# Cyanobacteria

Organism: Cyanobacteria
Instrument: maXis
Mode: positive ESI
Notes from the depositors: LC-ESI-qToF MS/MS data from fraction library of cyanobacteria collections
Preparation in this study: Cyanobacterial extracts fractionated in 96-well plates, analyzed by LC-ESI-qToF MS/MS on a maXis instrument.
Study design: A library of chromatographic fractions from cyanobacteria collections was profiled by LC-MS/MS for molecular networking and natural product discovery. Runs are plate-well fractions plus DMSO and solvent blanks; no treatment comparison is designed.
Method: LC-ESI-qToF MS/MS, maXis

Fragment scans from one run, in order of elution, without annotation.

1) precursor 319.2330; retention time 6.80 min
[105.0733]=0.41
[119.0887]=0.43
[137.0007]=0.42
[149.0934]=0.38
[190.0930]=0.40
[207.0961]=0.37
[218.9371]=0.39
[221.1121]=1.00
[235.2037]=0.66
[236.1355]=0.43
[287.0348]=0.44
[296.1490]=0.36
[305.0927]=0.41
[317.1688]=0.54

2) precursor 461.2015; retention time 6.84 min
[148.1240]=0.11
[157.1042]=0.18
[161.1308]=0.18
[177.1026]=0.11
[219.0923]=0.17
[235.1303]=0.11
[321.1247]=0.11
[356.1182]=1.00
[357.1180]=0.34
[390.8880]=0.13
[397.1811]=0.16
[440.7076]=0.11
[458.2290]=0.21
[459.3759]=0.11

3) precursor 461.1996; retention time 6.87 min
[339.1375]=0.05
[356.1168]=1.00
[357.1207]=0.38
[358.1185]=0.12
[399.2870]=0.03
[428.2194]=0.04
[429.2225]=0.03
[458.2389]=0.04
[459.2537]=0.04
[459.3462]=0.05

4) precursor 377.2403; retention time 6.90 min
[99.9895]=0.38
[116.0564]=0.39
[120.0022]=0.36
[218.1871]=0.50
[285.1064]=0.50
[300.3286]=0.36
[319.1490]=0.46
[330.0958]=0.43
[332.8677]=0.38
[345.1166]=0.39
[356.2559]=0.39
[359.2522]=0.40
[361.2731]=0.44
[375.2491]=1.00

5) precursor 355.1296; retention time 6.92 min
[211.0620]=0.32
[220.9308]=0.51
[231.1715]=0.34
[243.0145]=0.34
[265.0384]=0.32
[272.0796]=0.31
[273.1673]=0.40
[275.1510]=0.31
[277.1764]=0.95
[278.2496]=0.32
[284.1566]=0.34
[288.9234]=1.00
[315.2930]=0.36
[352.2462]=0.31

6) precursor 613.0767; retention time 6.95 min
[105.0714]=0.27
[156.1406]=0.32
[244.2753]=0.29
[245.0473]=0.30
[278.2072]=0.29
[285.1802]=0.29
[355.1185]=0.57
[380.0735]=0.40
[382.0673]=0.59
[398.9011]=0.29
[432.6776]=0.28
[577.0823]=1.00
[579.0753]=0.38
[611.3983]=0.32

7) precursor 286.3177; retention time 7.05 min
[93.9984]=0.18
[113.1377]=0.18
[119.0143]=0.17
[153.8783]=0.17
[155.1784]=0.33
[183.1174]=0.17
[193.1150]=0.22
[218.0929]=0.18
[220.9332]=0.46
[264.9828]=0.20
[268.1638]=0.19
[272.1119]=0.17
[284.2935]=0.51
[284.3288]=1.00

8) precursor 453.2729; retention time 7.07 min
[125.0801]=0.08
[165.0964]=0.10
[207.0995]=0.09
[211.0851]=0.09
[288.1290]=0.09
[332.1351]=0.08
[350.1747]=0.09
[378.8178]=0.09
[379.1903]=1.00
[380.1919]=0.14
[385.1813]=0.16
[411.2339]=0.09
[430.3012]=0.11
[451.2811]=0.10

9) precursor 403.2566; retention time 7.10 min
[141.1293]=0.81
[197.1243]=0.90
[237.1252]=0.76
[255.2139]=0.79
[301.1335]=0.81
[323.1585]=0.74
[346.6609]=0.77
[360.4385]=1.00
[362.0537]=0.81
[363.1678]=0.82
[365.2568]=0.76
[382.1528]=0.84
[400.3064]=0.82
[401.1778]=0.79

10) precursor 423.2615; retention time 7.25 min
[105.0714]=0.10
[145.0977]=0.10
[165.1627]=0.10
[172.0726]=0.11
[220.9573]=0.10
[288.9218]=0.18
[296.7696]=0.10
[298.2113]=0.11
[318.7013]=0.11
[336.8884]=0.10
[349.1766]=1.00
[350.1788]=0.54
[366.2227]=0.11
[421.6668]=0.11

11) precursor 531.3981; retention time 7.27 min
[108.0794]=0.50
[177.1165]=0.61
[205.1880]=0.46
[211.0853]=0.42
[226.9520]=0.42
[228.9500]=0.42
[341.1984]=0.41
[423.2376]=0.42
[451.3258]=0.42
[462.9077]=0.42
[470.8328]=0.41
[483.3125]=0.46
[511.3323]=0.44
[529.2913]=1.00

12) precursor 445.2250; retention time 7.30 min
[269.9766]=0.09
[273.1085]=0.08
[309.2621]=0.08
[317.1656]=0.09
[325.8834]=0.08
[337.0756]=0.09
[340.1441]=1.00
[340.9451]=0.08
[341.1505]=0.35
[349.3044]=0.09
[365.1010]=0.09
[366.2712]=0.10
[442.1898]=0.13
[443.3358]=0.34

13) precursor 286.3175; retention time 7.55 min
[111.1148]=0.46
[161.1035]=0.44
[229.2224]=1.00
[237.7474]=0.44
[248.1070]=0.43
[257.1056]=0.42
[267.1620]=0.97
[267.2233]=0.48
[269.2996]=0.44
[275.2004]=0.43
[275.7091]=0.44
[284.2101]=0.77
[284.2897]=0.93
[284.3321]=0.65

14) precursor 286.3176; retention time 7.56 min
[156.1432]=0.29
[186.8856]=0.24
[194.2009]=0.25
[203.1517]=0.26
[229.2152]=1.00
[248.1926]=0.26
[266.1974]=0.41
[266.7060]=0.29
[267.1688]=0.24
[269.2976]=0.28
[275.2107]=0.39
[284.1597]=0.24
[284.2951]=0.29
[284.3253]=0.32

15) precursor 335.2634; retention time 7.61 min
[127.1117]=0.54
[137.1340]=0.58
[145.0981]=0.47
[179.0500]=0.60
[201.1656]=0.51
[203.0698]=0.47
[238.8845]=0.61
[286.8605]=0.52
[293.1609]=0.65
[302.6723]=0.57
[332.6906]=0.56
[333.1914]=0.59
[333.2436]=1.00
[333.2760]=0.75

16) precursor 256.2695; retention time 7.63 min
[66.9332]=0.68
[102.0941]=0.69
[109.1080]=1.00
[114.0861]=0.68
[146.0608]=0.75
[146.9979]=0.74
[148.9929]=0.71
[149.0318]=0.78
[158.0916]=0.75
[158.9159]=0.91
[191.1486]=0.78
[207.1740]=0.74
[237.1403]=0.68
[241.0979]=0.69

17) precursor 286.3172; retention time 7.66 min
[184.1124]=0.40
[187.0349]=0.40
[204.8909]=0.37
[220.9308]=0.49
[229.2202]=0.35
[238.2012]=0.41
[244.1754]=0.41
[246.9166]=0.55
[251.2038]=0.44
[257.1975]=0.35
[267.1631]=1.00
[268.2940]=0.41
[284.2937]=0.39
[284.3201]=0.52

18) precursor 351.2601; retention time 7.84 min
[109.0289]=0.07
[149.0934]=0.15
[179.1030]=0.11
[208.1451]=0.17
[209.1425]=0.07
[221.1192]=0.06
[223.1242]=0.06
[249.1475]=1.00
[250.1466]=0.13
[277.1735]=0.09
[285.1750]=0.10
[303.1914]=0.06
[311.1870]=0.07
[333.2428]=0.07

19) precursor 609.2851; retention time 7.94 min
[158.9784]=0.62
[277.1681]=0.48
[319.1633]=0.49
[472.9252]=0.47
[477.2295]=1.00
[489.7337]=0.48
[503.2561]=0.67
[521.2444]=0.65
[550.2544]=1.00
[564.2725]=0.52
[591.2557]=0.74
[601.8892]=0.53
[606.8600]=0.61
[607.4175]=0.53

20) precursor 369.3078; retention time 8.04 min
[135.0509]=0.32
[180.9932]=0.32
[189.1666]=0.48
[199.0000]=0.34
[213.1773]=0.36
[278.0762]=0.36
[281.1698]=0.30
[299.1944]=1.00
[317.1990]=0.50
[327.2006]=0.34
[328.1889]=0.44
[351.2657]=0.32
[367.2265]=0.85
[367.2778]=0.41

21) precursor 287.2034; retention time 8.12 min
[90.9802]=0.21
[103.0715]=0.20
[136.1403]=0.22
[220.9364]=0.30
[225.2156]=0.32
[226.1454]=0.21
[227.2241]=0.20
[230.0468]=0.27
[243.2300]=0.60
[244.2351]=1.00
[261.2446]=0.25
[269.2233]=0.25
[273.6966]=0.23
[285.2978]=0.20

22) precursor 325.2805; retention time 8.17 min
[79.0528]=0.39
[123.0851]=0.48
[199.1469]=0.41
[243.2226]=0.47
[247.2430]=0.39
[262.1791]=0.48
[262.2031]=0.39
[265.1424]=0.41
[273.1939]=0.39
[280.7286]=0.42
[287.1977]=1.00
[299.1819]=0.53
[300.2006]=0.41
[311.2531]=0.39

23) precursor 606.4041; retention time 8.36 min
[144.0015]=0.28
[156.1104]=0.29
[278.2187]=0.32
[477.2281]=0.32
[484.2866]=0.29
[485.2305]=0.29
[513.2286]=0.44
[534.0007]=0.29
[550.2470]=0.51
[551.2569]=0.31
[559.2349]=0.38
[592.2592]=0.45
[603.4078]=1.00
[604.4043]=0.39

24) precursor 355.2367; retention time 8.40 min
[109.1018]=0.37
[213.1896]=0.40
[220.9312]=0.37
[251.2771]=0.38
[260.0821]=0.37
[287.2008]=0.67
[288.9268]=0.43
[288.9573]=0.42
[294.8669]=0.41
[325.2174]=0.39
[331.3033]=1.00
[333.2932]=0.42
[335.2981]=0.56
[353.2731]=0.48

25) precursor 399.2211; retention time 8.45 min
[128.1504]=0.74
[247.0834]=0.80
[266.1804]=0.80
[283.2652]=0.94
[293.2835]=0.74
[307.8615]=0.80
[339.2054]=0.88
[356.6776]=0.83
[357.1476]=0.98
[370.1683]=0.73
[381.3111]=0.89
[393.8265]=0.86
[396.2116]=0.85
[397.2766]=1.00

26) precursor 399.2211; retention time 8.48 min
[127.1094]=0.72
[159.0516]=0.65
[200.1986]=0.59
[255.0359]=0.58
[282.8362]=0.58
[296.8765]=0.76
[355.0819]=0.61
[357.1519]=0.96
[360.1627]=0.63
[364.3533]=0.95
[372.8918]=0.75
[380.3663]=0.76
[397.2478]=1.00
[397.3195]=0.66

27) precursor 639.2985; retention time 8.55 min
[226.0440]=0.35
[226.9506]=0.54
[269.9662]=0.39
[288.9198]=0.49
[305.1767]=0.34
[376.4044]=0.35
[488.5588]=0.44
[493.2683]=0.47
[499.1598]=0.63
[506.8593]=0.37
[537.2498]=1.00
[538.2587]=0.43
[552.2708]=0.37
[589.1364]=0.44

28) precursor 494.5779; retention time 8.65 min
[133.0855]=0.48
[226.9521]=0.85
[242.2805]=0.26
[270.3179]=0.28
[288.9203]=1.00
[310.8380]=0.27
[336.0814]=0.24
[371.8309]=0.30
[438.2133]=0.26
[440.1945]=0.26
[453.3413]=0.27
[454.4122]=0.25
[490.8131]=0.27
[492.1367]=0.28

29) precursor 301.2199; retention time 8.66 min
[57.0849]=0.21
[151.1576]=0.24
[183.0771]=0.20
[184.8938]=0.21
[194.1647]=0.20
[237.2287]=0.18
[240.2414]=0.31
[241.2643]=0.19
[257.2507]=0.41
[258.2495]=1.00
[259.2586]=0.18
[276.2617]=0.26
[277.2607]=0.18
[285.0760]=0.19

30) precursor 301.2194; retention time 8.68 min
[101.1171]=0.06
[117.0906]=0.07
[122.1086]=0.06
[149.1312]=0.07
[185.1592]=0.07
[208.1000]=0.06
[239.2360]=0.09
[240.2405]=0.28
[257.2458]=0.39
[258.2514]=1.00
[259.2547]=0.19
[260.2614]=0.06
[275.2134]=0.06
[276.2587]=0.25
